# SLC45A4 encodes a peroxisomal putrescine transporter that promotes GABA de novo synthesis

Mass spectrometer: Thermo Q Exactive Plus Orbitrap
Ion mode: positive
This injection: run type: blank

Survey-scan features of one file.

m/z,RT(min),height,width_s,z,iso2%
267.171,0.79,3.1e4,14,-,-
215.157,0.79,3.1e4,37,-,-
520.917,0.80,2.7e4,12,-,-
303.977,0.80,2.7e4,6,-,-
270.278,0.80,3.3e4,13,-,-
229.067,0.80,2.6e4,3,-,-
518.947,0.80,2.3e4,3,-,-
92.071,0.81,2.6e4,5,-,-
167.106,0.82,3.3e4,20,-,-
155.117,0.82,3.1e4,17,-,-
310.200,0.82,2.7e4,9,-,-
445.382,0.82,2.3e4,2,-,-
186.043,0.83,3.1e4,9,-,-
225.109,0.83,3.1e4,5,-,-
101.079,0.83,2.7e4,7,-,-
213.969,0.83,2.5e4,4,-,-
80.948,0.83,2.2e4,2,-,-
295.157,0.84,3.1e4,13,-,-
172.112,0.84,2.9e4,8,-,-
157.133,0.84,2.8e4,4,-,-
306.263,0.84,2.9e4,7,-,-
363.227,0.84,2.8e4,9,-,-
143.081,0.84,2.6e4,10,-,-
136.940,0.85,3.4e4,8,-,-
358.011,0.85,3.2e4,30,-,-
292.284,0.85,2.7e4,7,-,-
342.238,0.85,2.7e4,2,-,-
111.039,0.86,3.1e4,11,-,-
115.075,0.86,3.0e4,8,-,-
392.906,0.87,3.2e4,12,-,-
182.009,0.87,3.1e4,11,-,-
84.081,0.87,2.9e4,9,-,-
286.248,0.87,2.7e4,4,-,-
505.947,0.88,4.8e4,65,-,-
142.006,0.88,3.8e4,53,-,-
140.999,0.88,3.4e4,8,-,-
316.001,0.88,3.3e4,2,-,-
188.128,0.88,2.7e4,3,-,-
317.958,0.88,2.6e4,2,-,-
209.153,0.89,3.2e4,37,-,-
387.950,0.89,2.8e4,6,-,-
182.982,0.89,2.8e4,2,-,-
326.934,0.89,2.7e4,6,-,-
162.005,0.89,2.6e4,6,-,-
466.979,0.89,2.9e4,8,-,-
82.053,0.89,2.9e4,4,-,-
372.318,0.89,2.5e4,4,-,-
316.226,0.89,2.3e4,2,-,-
120.056,0.90,3.0e4,7,-,-
202.056,0.90,3.0e4,25,-,-
218.107,0.90,3.0e4,8,-,-
344.227,0.90,2.9e4,4,-,-
268.211,0.90,2.8e4,9,-,-
198.055,0.90,2.5e4,9,-,-
142.122,0.90,2.4e4,4,-,-
508.990,0.91,4.1e4,62,-,-
292.284,0.91,2.8e4,2,-,-
267.195,0.91,2.8e4,8,-,-
229.235,0.91,2.6e4,11,-,-
316.320,0.92,2.8e4,5,-,-
90.526,0.92,3.8e4,3,-,-
113.071,0.92,3.6e4,37,-,-
257.099,0.93,3.8e4,61,-,-
253.923,0.93,3.0e4,4,-,-
229.198,0.93,2.9e4,15,-,-
114.128,0.93,2.6e4,2,-,-
164.115,0.93,2.2e4,2,-,-
445.383,0.93,2.9e4,5,-,-
179.994,0.93,2.9e4,10,-,-
169.133,0.94,3.6e4,14,-,-
115.117,0.94,3.3e4,10,-,-
188.128,0.94,3.0e4,5,-,-
101.108,0.94,2.8e4,6,-,-
274.273,0.94,2.8e4,10,-,-
115.075,0.94,3.1e4,11,-,-
348.976,0.94,3.0e4,14,-,-
286.248,0.94,2.8e4,7,-,-
172.112,0.94,2.5e4,4,-,-
84.064,0.95,2.8e4,3,-,-
444.959,0.95,2.2e4,3,-,-
409.311,0.96,2.4e4,3,-,-
218.153,0.96,2.9e4,15,-,-
201.073,0.96,2.8e4,5,-,-
229.068,0.96,2.8e4,3,-,-
186.112,0.96,2.3e4,4,-,-
167.013,0.97,2.4e4,7,-,-
114.128,0.97,2.7e4,5,-,-
330.008,0.98,3.7e4,48,-,-
140.999,0.99,3.2e4,8,-,-
132.089,0.99,2.9e4,6,-,-
363.227,0.99,2.5e4,5,-,-
270.278,0.99,2.4e4,1,-,-
381.934,0.99,2.3e4,5,-,-
327.349,0.99,4.2e4,47,-,-
106.997,0.99,4.0e4,60,-,-
310.200,0.99,3.1e4,15,-,-
532.160,1.00,2.7e4,8,-,-
80.050,1.00,2.6e4,5,-,-
290.943,1.00,2.6e4,8,-,-
147.959,1.00,3.0e4,3,-,-
172.169,1.00,2.7e4,8,-,-
244.263,1.00,2.7e4,5,-,-
372.318,1.00,2.5e4,4,-,-
162.005,1.00,2.4e4,4,-,-
242.961,1.01,3.2e4,16,-,-
127.123,1.01,2.8e4,4,-,-
186.043,1.01,2.6e4,3,-,-
132.065,1.01,2.5e4,3,-,-
208.154,1.01,3.1e4,11,-,-
203.032,1.01,2.4e4,2,-,-
225.195,1.01,2.3e4,2,-,-
89.108,1.02,4.7e4,57,-,-
247.153,1.02,2.4e4,3,-,-
199.949,1.03,2.4e4,3,-,-
234.081,1.03,2.5e4,1,-,-
194.153,1.04,2.7e4,5,-,-
136.940,1.04,2.3e4,3,-,-
414.952,1.04,2.2e4,1,-,-
101.108,1.04,2.1e4,2,-,-
180.138,1.04,3.4e4,7,-,-
80.988,1.04,2.9e4,2,-,-
186.112,1.04,2.4e4,6,-,-
292.284,1.04,2.4e4,5,-,-
296.206,1.05,3.0e4,6,-,-
167.154,1.05,2.3e4,3,-,-
82.053,1.05,2.2e4,5,-,-
306.263,1.06,3.3e4,10,-,-
99.056,1.06,3.2e4,43,-,-
289.916,1.06,3.2e4,28,-,-
289.292,1.06,2.8e4,4,-,-
186.185,1.06,2.8e4,3,-,-
463.937,1.07,2.8e4,6,-,-
135.080,1.07,2.7e4,2,-,-
363.953,1.07,2.2e4,3,-,-
211.012,1.07,3.7e4,46,-,-
178.035,1.07,2.9e4,14,-,-
309.282,1.07,2.5e4,3,-,-
204.945,1.08,3.9e4,58,-,-
182.009,1.08,2.7e4,5,-,-
300.113,1.08,2.6e4,5,-,-
84.081,1.08,2.2e4,2,-,-
270.001,1.08,4.6e4,67,-,-
329.243,1.08,3.2e4,14,-,-
296.918,1.08,2.3e4,4,-,-
147.959,1.08,2.2e4,2,-,-
344.227,1.08,2.2e4,2,-,-
362.927,1.09,3.9e4,6,-,-
266.174,1.09,3.4e4,48,-,-
200.128,1.09,3.3e4,7,-,-
392.906,1.09,2.8e4,4,-,-
316.226,1.09,2.4e4,2,-,-
257.135,1.10,3.2e4,7,-,-
201.073,1.10,2.8e4,6,-,-
316.320,1.10,2.7e4,3,-,-
316.125,1.10,2.7e4,4,-,-
188.128,1.10,2.6e4,3,-,-
358.200,1.10,3.1e4,4,-,-
303.977,1.10,2.7e4,3,-,-
172.169,1.10,2.6e4,3,-,-
312.362,1.10,2.5e4,4,-,-
133.086,1.10,2.3e4,2,-,-
290.943,1.11,3.1e4,4,-,-
132.089,1.11,2.8e4,3,-,-
243.178,1.11,4.0e4,12,-,-
223.096,1.11,3.0e4,5,-,-
258.169,1.11,2.9e4,14,-,-
243.083,1.11,2.8e4,18,-,-
253.923,1.11,2.6e4,2,-,-
296.170,1.11,2.6e4,2,-,-
110.060,1.12,3.5e4,26,-,-
213.930,1.12,3.0e4,3,-,-
180.159,1.12,2.4e4,4,-,-
184.889,1.13,4.0e4,32,-,-
220.970,1.13,3.1e4,9,-,-
247.968,1.14,3.7e4,37,-,-
195.031,1.14,3.4e4,9,-,-
387.950,1.14,2.8e4,5,-,-
952.299,1.15,5.2e4,5,-,-
352.305,1.15,4.2e4,6,-,-
966.294,1.17,4.3e4,4,-,-
760.194,1.17,3.7e4,2,-,-
315.177,1.17,3.6e4,47,-,-
324.274,1.17,3.8e4,38,-,-
965.293,1.19,5.0e4,7,-,-
872.178,1.19,4.4e4,3,-,-
802.553,1.19,4.0e4,4,-,-
301.212,1.20,4.0e4,3,-,-
856.204,1.20,4.5e4,4,-,-
435.169,1.21,4.4e4,3,-,-
373.080,1.21,4.4e4,5,-,-
319.211,1.21,5.0e4,3,-,-
170.117,1.21,4.5e4,2,-,-
356.977,1.21,3.6e4,2,-,-
340.020,1.21,3.5e4,3,-,-
431.067,1.22,5.1e4,5,-,-
596.201,1.22,4.5e4,5,-,-
287.220,1.22,4.3e4,3,-,-
101.060,1.23,5.1e4,12,-,-
511.185,1.23,4.9e4,4,-,-
184.889,1.23,4.5e4,4,-,-
